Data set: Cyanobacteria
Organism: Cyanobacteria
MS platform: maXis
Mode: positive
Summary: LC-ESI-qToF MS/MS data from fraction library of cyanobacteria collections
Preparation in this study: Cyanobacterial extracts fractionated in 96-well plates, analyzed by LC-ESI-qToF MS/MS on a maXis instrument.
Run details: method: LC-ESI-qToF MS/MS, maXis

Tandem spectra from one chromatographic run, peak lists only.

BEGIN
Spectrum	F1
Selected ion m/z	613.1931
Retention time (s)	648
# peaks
• 93.0670 — 9
• 215.1392 — 10
• 279.1915 — 64
• 280.1928 — 18
• 283.3178 — 11
• 295.1871 — 10
• 315.1915 — 9
• 317.1670 — 11
• 333.2073 — 10
• 339.2393 — 9
• 349.2267 — 11
• 357.2407 — 62
• 358.2402 — 10
• 359.2557 — 15
• 371.2412 — 11
• 375.2628 — 12
• 413.2337 — 10
• 508.2548 — 12
• 521.1856 — 10
• 526.3961 — 9
• 537.2683 — 10
• 578.4128 — 10
• 603.9209 — 10
• 609.7990 — 15
• 610.4135 — 15
• 610.5731 — 9
• 610.6273 — 12
• 611.4243 — 100
END

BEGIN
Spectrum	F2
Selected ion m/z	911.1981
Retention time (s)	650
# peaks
• 146.0733 — 25
• 158.1192 — 31
• 158.9678 — 34
• 173.0607 — 25
• 198.9437 — 36
• 226.9534 — 44
• 242.9870 — 48
• 276.2708 — 27
• 282.1900 — 27
• 430.4375 — 25
• 500.5143 — 25
• 528.2422 — 25
• 628.2073 — 24
• 631.3328 — 30
• 683.3517 — 32
• 700.4581 — 31
• 726.4684 — 33
• 727.4774 — 42
• 728.4705 — 26
• 750.5496 — 25
• 770.8567 — 47
• 784.4987 — 31
• 810.5386 — 100
• 811.5553 — 47
• 812.5394 — 65
• 850.4728 — 26
• 908.6188 — 40
• 909.6401 — 60
END

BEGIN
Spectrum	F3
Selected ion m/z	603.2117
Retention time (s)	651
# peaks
• 95.0899 — 20
• 169.1223 — 20
• 226.9536 — 35
• 231.1935 — 22
• 247.0115 — 22
• 249.1462 — 46
• 264.8633 — 22
• 278.9965 — 23
• 282.1382 — 31
• 301.2320 — 26
• 308.3054 — 23
• 310.2057 — 23
• 321.1702 — 21
• 333.1995 — 34
• 334.2434 — 24
• 357.2081 — 23
• 362.9284 — 31
• 363.1832 — 26
• 364.2003 — 24
• 375.2468 — 100
• 508.6093 — 31
• 524.4117 — 24
• 535.2703 — 60
• 599.4276 — 31
• 599.8928 — 33
• 600.4501 — 24
• 601.3649 — 21
• 601.4427 — 99
END

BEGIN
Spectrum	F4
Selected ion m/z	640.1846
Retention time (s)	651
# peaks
• 184.8880 — 61
• 228.0271 — 60
• 228.9627 — 60
• 263.2367 — 55
• 272.1909 — 56
• 279.1960 — 86
• 319.1603 — 64
• 333.1710 — 57
• 353.9208 — 57
• 371.2373 — 65
• 383.2036 — 60
• 397.3168 — 68
• 409.2862 — 61
• 411.3139 — 62
• 467.7733 — 62
• 481.3599 — 57
• 485.3370 — 74
• 511.3716 — 90
• 573.8365 — 57
• 577.2789 — 57
• 629.9494 — 64
• 636.3257 — 78
• 637.3369 — 64
• 637.3884 — 74
• 637.4253 — 68
• 638.3326 — 88
• 638.4374 — 100
• 638.6797 — 75
END

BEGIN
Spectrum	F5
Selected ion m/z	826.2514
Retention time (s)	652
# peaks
• 97.0677 — 4
• 158.0564 — 3
• 164.0852 — 5
• 216.9215 — 6
• 216.9652 — 4
• 226.9476 — 6
• 243.0025 — 3
• 250.2747 — 3
• 407.2992 — 3
• 545.3238 — 4
• 567.3279 — 3
• 582.5947 — 10
• 583.5938 — 5
• 584.5640 — 3
• 584.6039 — 4
• 610.6191 — 4
• 611.6256 — 4
• 612.6221 — 3
• 648.6259 — 4
• 657.6229 — 3
• 695.4213 — 4
• 753.8724 — 4
• 822.5855 — 7
• 822.6993 — 5
• 823.5333 — 7
• 823.7402 — 5
• 824.5864 — 100
• 824.6794 — 7
END

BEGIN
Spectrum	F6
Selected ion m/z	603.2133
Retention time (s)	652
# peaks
• 107.0445 — 27
• 158.9684 — 31
• 277.1708 — 29
• 292.2024 — 28
• 315.1530 — 29
• 319.2694 — 29
• 333.2010 — 51
• 333.2353 — 32
• 350.2049 — 35
• 357.2339 — 47
• 358.2403 — 48
• 372.2207 — 45
• 375.2487 — 100
• 375.2931 — 34
• 377.2503 — 30
• 422.3810 — 29
• 430.9063 — 37
• 469.3622 — 32
• 473.3570 — 42
• 476.1948 — 30
• 523.2776 — 36
• 535.2598 — 32
• 568.3428 — 31
• 580.2896 — 29
• 582.3384 — 29
• 599.5995 — 28
• 600.4324 — 42
• 601.4747 — 42
END

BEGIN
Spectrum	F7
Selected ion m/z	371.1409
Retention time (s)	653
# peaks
• 97.1071 — 24
• 99.9058 — 27
• 159.1193 — 34
• 189.1663 — 19
• 191.1202 — 19
• 197.0504 — 20
• 228.2286 — 23
• 231.1814 — 19
• 254.8737 — 25
• 273.1834 — 27
• 301.1790 — 24
• 303.1833 — 19
• 305.1756 — 19
• 306.1637 — 19
• 306.8989 — 21
• 321.7626 — 25
• 327.2295 — 25
• 327.3376 — 21
• 331.2631 — 19
• 337.2043 — 21
• 368.4230 — 100
• 369.2068 — 20
• 369.2617 — 48
• 369.2983 — 14
• 369.3869 — 39
• 369.4231 — 54
END

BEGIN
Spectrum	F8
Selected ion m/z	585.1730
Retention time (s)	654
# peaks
• 149.0956 — 23
• 163.0748 — 25
• 199.0949 — 29
• 240.9964 — 31
• 253.1388 — 23
• 261.1325 — 27
• 279.1969 — 61
• 279.2525 — 23
• 283.3145 — 23
• 285.2533 — 25
• 307.1813 — 27
• 329.2073 — 29
• 383.3016 — 27
• 403.0856 — 24
• 424.7409 — 23
• 457.3387 — 24
• 489.4274 — 24
• 500.3803 — 27
• 519.2631 — 40
• 548.4615 — 31
• 553.3657 — 25
• 570.4474 — 25
• 582.4056 — 100
• 582.4835 — 24
• 582.9020 — 72
• 583.4243 — 87
• 583.4868 — 25
• 583.6049 — 25
END

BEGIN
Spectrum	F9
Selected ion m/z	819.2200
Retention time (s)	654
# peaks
• 134.0365 — 25
• 158.0517 — 21
• 239.2295 — 20
• 260.2168 — 24
• 270.3161 — 20
• 273.1834 — 27
• 355.1200 — 20
• 362.9368 — 21
• 374.2381 — 34
• 386.1349 — 20
• 408.2764 — 21
• 437.0594 — 20
• 497.3070 — 100
• 524.3981 — 20
• 530.3851 — 22
• 653.4509 — 20
• 657.4760 — 22
• 744.6512 — 24
• 747.4996 — 30
• 754.4530 — 20
• 783.6744 — 22
• 814.6474 — 22
• 815.4975 — 22
• 815.5717 — 32
• 816.5042 — 40
• 816.7181 — 43
• 817.4851 — 25
• 817.5318 — 24
END

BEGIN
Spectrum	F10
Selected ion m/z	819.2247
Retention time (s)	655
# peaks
• 226.9469 — 32
• 239.2390 — 30
• 242.9222 — 31
• 243.0122 — 32
• 244.2081 — 32
• 294.9517 — 33
• 313.3266 — 38
• 314.2714 — 45
• 357.2388 — 32
• 480.7889 — 37
• 484.2380 — 34
• 485.3773 — 30
• 497.3117 — 100
• 499.3221 — 34
• 582.5907 — 49
• 604.4452 — 34
• 610.6406 — 61
• 620.9073 — 33
• 653.4163 — 31
• 763.5774 — 30
• 815.0639 — 43
• 815.4996 — 33
• 815.5586 — 44
• 816.4800 — 34
• 816.5339 — 45
• 816.7456 — 52
• 817.5026 — 38
• 817.7055 — 41
END

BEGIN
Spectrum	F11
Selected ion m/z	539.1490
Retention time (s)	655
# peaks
• 103.0392 — 10
• 137.1371 — 8
• 203.1030 — 100
• 221.1106 — 14
• 237.0187 — 9
• 237.1198 — 9
• 247.1715 — 8
• 249.1455 — 10
• 287.1343 — 20
• 288.2108 — 15
• 289.1787 — 23
• 290.1779 — 12
• 306.1467 — 8
• 311.1604 — 9
• 329.2090 — 38
• 358.2358 — 12
• 359.2537 — 32
• 375.2522 — 11
• 441.3054 — 9
• 459.4058 — 9
• 469.2861 — 8
• 504.3240 — 9
• 520.5823 — 11
• 536.6045 — 61
• 537.3107 — 11
• 537.4021 — 16
• 537.4793 — 13
• 537.6137 — 22
END

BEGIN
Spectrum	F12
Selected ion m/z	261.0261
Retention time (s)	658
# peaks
• 47.9153 — 62
• 107.0859 — 75
• 119.9708 — 86
• 168.9490 — 66
• 178.9881 — 68
• 213.0427 — 93
• 219.1038 — 82
• 224.1432 — 73
• 249.1179 — 80
• 258.2752 — 73
• 259.0864 — 43
• 259.1220 — 100
• 259.2963 — 75
END
